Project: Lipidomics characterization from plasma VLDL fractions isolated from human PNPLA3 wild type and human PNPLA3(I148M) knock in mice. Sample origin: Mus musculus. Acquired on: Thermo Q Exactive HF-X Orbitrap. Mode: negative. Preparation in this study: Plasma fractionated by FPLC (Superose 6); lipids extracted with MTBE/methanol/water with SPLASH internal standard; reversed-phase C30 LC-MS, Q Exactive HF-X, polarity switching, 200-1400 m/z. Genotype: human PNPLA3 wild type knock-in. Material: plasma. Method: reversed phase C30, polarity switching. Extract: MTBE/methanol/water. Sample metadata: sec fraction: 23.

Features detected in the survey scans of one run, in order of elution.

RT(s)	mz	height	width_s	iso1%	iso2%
773	375.1644	6.6e4	7	-	-
773	819.5508	6.1e4	5	-	-
773	429.1354	6.0e4	12	-	-
773	548.8827	5.8e4	6	-	-
773	548.9483	5.3e4	10	-	-
774	792.5329	1.1e5	11	-	-
774	344.0908	9.5e4	17	-	-
774	806.5739	9.3e4	8	-	-
774	490.8590	8.0e4	15	-	-
774	554.9391	7.8e4	29	-	-
774	229.1075	5.9e4	8	-	-
774	356.1195	5.2e4	7	-	-
775	249.1195	1.1e5	10	-	-
775	365.1353	5.5e4	9	-	-
776	872.5551	1.4e5	11	-	-
776	719.5882	6.9e4	17	-	-
776	202.9178	6.2e4	19	-	-
776	398.8867	5.2e4	7	-	-
778	896.5639	9.7e4	10	-	-
778	314.1090	6.8e4	4	-	-
779	247.7958	9.2e4	17	-	-
779	701.5846	6.3e4	9	-	-
779	230.0973	6.2e4	19	-	-
780	262.9896	7.0e4	19	-	-
780	735.5829	6.8e4	7	-	-
781	285.9091	8.5e4	19	-	-
781	381.1510	5.2e4	10	-	-
782	248.9068	2.5e5	8	-	-
782	764.5248	1.9e5	8	-	-
782	452.9230	1.0e5	16	-	-
782	353.9549	8.4e4	17	-	-
782	278.1109	7.8e4	26	-	-
782	231.1101	7.2e4	26	-	-
782	506.8715	5.6e4	5	-	-
782	325.1844	7.8e4	8	-	-
782	840.9469	5.9e4	9	-	-
783	280.9400	2.5e5	13	-	-
783	582.8827	6.9e4	8	-	-
783	334.0263	6.1e4	10	-	-
784	257.9395	9.7e4	20	-	-
784	227.0279	6.8e4	13	-	-
784	212.9649	5.9e4	5	-	-
785	514.8938	1.1e5	15	-	-
785	346.9974	9.4e4	17	-	-
785	219.0983	7.8e4	75	-	-
785	362.9416	7.7e4	11	-	-
785	294.9538	7.1e4	14	-	-
786	312.9114	9.4e4	14	-	-
787	248.7304	9.3e4	8	-	-
787	403.0931	8.3e4	9	-	-
787	756.9450	6.5e4	10	-	-
787	208.0494	5.1e4	9	-	-
788	638.8139	5.7e4	10	-	-
789	300.0817	1.1e5	25	-	-
789	231.0486	9.9e4	7	-	-
789	590.8982	9.1e4	74	-	-
789	571.8941	6.7e4	5	-	-
789	668.8426	6.6e4	12	-	-
790	714.5095	2.0e5	6	45	-
790	229.0498	8.7e4	8	-	-
790	506.8719	7.1e4	13	-	-
791	453.4318	1.2e5	12	-	-
791	249.1165	1.1e5	33	-	-
791	690.9561	1.1e5	16	-	-
791	634.8819	7.7e4	39	-	-
791	490.8588	6.8e4	9	-	-
791	710.6511	6.1e4	14	-	-
792	737.5843	2.2e5	11	57	-
792	325.1845	7.4e4	51	-	-
792	503.9075	6.1e4	9	-	-
792	600.9200	5.3e4	6	-	-
792	532.9313	4.9e4	6	-	-
793	770.9619	1.6e5	17	-	-
793	927.5632	1.5e5	9	-	-
793	880.6176	1.4e5	11	-	-
793	864.5832	1.2e5	15	-	-
793	508.8942	1.1e5	13	-	-
793	230.0412	1.0e5	76	-	-
793	472.9118	8.3e4	15	-	-
793	534.8670	7.1e4	9	-	-
794	552.8773	2.5e5	16	-	-
794	574.8848	2.2e5	64	-	-
794	1001.5680	1.6e5	11	48	-
794	552.9426	1.3e5	52	-	-
794	586.8383	1.3e5	14	-	-
794	486.9521	1.2e5	11	-	-
794	550.9453	1.2e5	21	-	-
794	795.5927	1.1e5	11	-	-
794	953.5378	1.1e5	6	-	-
794	542.8554	1.1e5	19	-	-
794	556.8718	1.0e5	12	-	-
794	331.1130	1.0e5	18	-	-
794	602.8542	1.0e5	24	-	-
794	485.1622	8.6e4	21	-	-
794	588.8356	8.4e4	21	-	-
794	494.8527	8.3e4	8	-	-
794	236.1057	7.6e4	8	-	-
794	584.8408	7.5e4	11	-	-
794	467.4479	6.8e4	16	-	-
794	499.4359	6.8e4	11	-	-
794	948.6048	6.2e4	8	-	-
795	484.9551	1.9e5	12	-	-
795	482.9580	1.8e5	17	-	-
795	538.9267	1.6e5	19	-	-
795	514.9217	1.3e5	10	-	-
795	793.6306	1.2e5	15	65	-
795	248.8273	1.2e5	32	-	-
795	290.1194	1.2e5	69	-	-
795	492.8563	1.1e5	7	-	-
795	386.1298	1.0e5	18	-	-
795	427.9716	9.7e4	12	-	-
795	777.6360	9.1e4	12	-	-
795	329.1584	9.0e4	31	-	-
795	797.1868	8.1e4	10	-	-
795	1069.5547	7.8e4	13	-	-
795	209.1542	7.7e4	17	-	-
795	470.9130	7.7e4	10	-	-
795	385.1347	7.6e4	19	-	-
795	504.8773	7.6e4	12	-	-
795	480.9609	7.5e4	13	-	-
795	383.1189	7.1e4	15	-	-
795	740.5242	7.0e4	5	-	-
795	572.8227	6.2e4	9	-	-
795	428.9636	4.9e4	7	-	-
796	584.9064	2.4e5	71	-	-
796	813.5988	2.4e5	14	68	-
796	536.8646	2.3e5	11	-	-
796	934.5839	1.8e5	11	-	-
796	500.9066	1.5e5	11	-	-
796	236.9298	1.1e5	38	-	-
796	881.6215	9.2e4	11	-	-
796	616.8705	8.9e4	32	-	-
796	357.1526	8.9e4	32	-	-
796	508.8698	8.1e4	11	-	-
796	244.1068	7.7e4	8	-	-
796	911.5863	7.2e4	7	-	-
796	216.1178	7.0e4	24	-	-
796	362.8760	6.9e4	40	-	-
796	460.8922	6.7e4	12	-	-
797	787.5767	1.8e5	11	-	-
797	457.1672	1.2e5	15	-	-
797	731.6233	1.0e5	28	-	-
797	995.5516	7.9e4	16	-	-
797	527.4674	7.6e4	8	-	-
797	543.0278	7.0e4	10	-	-
797	436.9783	6.9e4	7	-	-
797	517.9223	5.0e4	4	-	-
797	427.1564	1.2e5	22	-	-
797	483.4428	9.9e4	21	-	-
797	400.1089	6.5e4	13	-	-
797	896.5650	5.8e4	4	-	-
798	522.9103	1.1e5	18	-	-
798	540.9239	1.1e5	53	-	-
798	230.0975	6.5e4	11	-	-
798	632.8840	5.8e4	19	-	-
799	248.9493	2.4e5	26	-	-
799	327.0928	6.3e4	16	-	-
799	790.5639	6.2e4	10	-	-
799	548.8829	5.9e4	11	-	-
800	624.8592	1.2e5	59	-	-
800	576.8821	9.8e4	19	-	-
800	337.9064	9.8e4	78	-	-
800	413.0908	7.9e4	36	-	-
800	245.9889	7.4e4	13	-	-
801	344.0909	9.3e4	21	-	-
801	299.9191	7.7e4	18	-	-
801	836.5829	7.5e4	11	-	-
802	640.8104	1.2e5	37	-	-
802	341.1083	7.7e4	16	-	-
802	428.1020	5.4e4	5	-	-
803	229.1087	6.6e4	8	-	-
803	756.9461	6.5e4	12	-	-
803	554.9393	6.4e4	18	-	-
803	621.8675	6.2e4	7	-	-
803	854.5916	1.2e5	17	58	-
803	301.1151	8.2e4	11	-	-
803	314.1091	6.5e4	11	-	-
804	304.9144	8.1e4	11	-	-
805	285.9095	5.5e4	7	-	-
806	861.5514	1.4e5	5	-	-
806	735.5833	1.0e5	18	-	-
806	810.5670	8.0e4	10	-	-
806	247.7960	7.8e4	17	-	-
806	701.5856	5.9e4	5	-	-
806	467.4475	5.0e4	9	-	-
807	292.0900	6.2e4	28	-	-
807	481.4634	5.8e4	11	-	-
809	582.8823	5.2e4	7	-	-
810	249.1196	9.9e4	8	-	-
810	719.5873	8.8e4	22	-	-
811	358.8995	1.4e5	5	-	-
811	227.0280	6.2e4	15	-	-
811	303.9141	6.0e4	6	-	-
812	840.5779	1.6e5	11	-	-
812	350.8673	8.8e4	4	-	-
812	562.8750	7.1e4	13	-	-
812	212.9648	5.5e4	24	-	-
812	224.8135	1.4e5	25	-	-
812	248.9374	1.3e5	5	-	-
813	708.5474	1.4e5	9	-	-
